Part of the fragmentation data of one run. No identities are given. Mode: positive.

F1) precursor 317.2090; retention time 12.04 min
+++ [> 50 %]: 80.9483
++ [10–50 %]: 257.0270; 151.1249; 274.0115

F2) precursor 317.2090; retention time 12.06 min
+++ [> 50 %]: 80.9484; 90.9770; 60.0563; 259.1189
++ [10–50 %]: 105.0204; 51.0601

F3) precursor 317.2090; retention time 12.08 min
+++ [> 50 %]: 80.9484; 90.9770
++ [10–50 %]: 249.9147; 221.9203; 63.0369

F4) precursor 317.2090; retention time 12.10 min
+++ [> 50 %]: 90.9771; 249.9152
++ [10–50 %]: 221.9199
+ [≤ 10 %]: 289.9090; 91.0617; 249.0623; 167.2042

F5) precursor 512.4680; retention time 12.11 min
+++ [> 50 %]: 90.9771
++ [10–50 %]: 308.8904; 226.9508; 158.9637
+ [≤ 10 %]: 86.0968; 262.8847

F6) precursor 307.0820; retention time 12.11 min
+++ [> 50 %]: 90.9771
++ [10–50 %]: 260.8847; 242.8739; 169.8816; 265.8900; 57.9356; 283.9009
+ [≤ 10 %]: 238.9073; 230.8740; 204.8952; 186.8846; 133.8606; 158.9646; 59.9310; 216.8992; 255.8806

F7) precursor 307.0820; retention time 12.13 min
+++ [> 50 %]: 260.8845; 242.8742; 57.9356
++ [10–50 %]: 255.8810; 90.9771; 265.8896; 169.8811; 283.9021; 283.8737; 230.8732; 204.8951; 199.8920; 59.9311; 186.8841; 84.9601; 133.8605; 278.8966; 113.8698

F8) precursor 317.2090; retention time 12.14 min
+++ [> 50 %]: 84.9602; 252.8963
++ [10–50 %]: 196.9066; 178.8958; 270.9070; 275.9126; 56.9656; 214.9171; 226.9172; 211.8713; 293.9225; 219.9223
+ [≤ 10 %]: 234.8859; 224.9013; 246.8868; 57.9355; 166.8954; 208.9060

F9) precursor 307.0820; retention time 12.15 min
+++ [> 50 %]: 57.9356; 255.8811; 84.9602
++ [10–50 %]: 283.8749; 199.8914; 260.8839; 242.8730; 90.9771; 278.8967; 182.8884; 197.8751
+ [≤ 10 %]: 70.0558; 237.8701; 113.8701; 169.8809; 217.9018; 283.9023; 133.8611

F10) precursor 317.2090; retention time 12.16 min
+++ [> 50 %]: 84.9602
++ [10–50 %]: 252.8962; 178.8956; 196.9064; 270.9066; 56.9655; 275.9119; 248.9005; 86.0969
+ [≤ 10 %]: 174.8999; 192.9108; 214.9171; 125.9865; 220.9055

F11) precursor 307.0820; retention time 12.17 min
+++ [> 50 %]: 255.8808; 84.9602; 57.9355; 283.8739
++ [10–50 %]: 199.8910; 278.8966; 260.8805; 70.0546; 182.8885; 113.8700; 242.8705; 220.9061
+ [≤ 10 %]: 237.8699; 90.9769; 197.8749; 121.9663; 202.8950; 297.9764

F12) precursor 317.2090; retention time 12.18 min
+++ [> 50 %]: 84.9602
++ [10–50 %]: 248.9004; 252.8967; 174.9001; 178.8951; 270.9082; 293.8972; 56.9655; 271.9157; 196.9062; 192.9107; 86.0968; 230.8903
+ [≤ 10 %]: 220.9054; 275.9118; 102.9707; 266.9102; 275.8845

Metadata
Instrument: Q Exactive
Method: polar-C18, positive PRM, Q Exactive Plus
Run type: blank
Project: Massive UTEP BB Pos PRM 04192019
Repository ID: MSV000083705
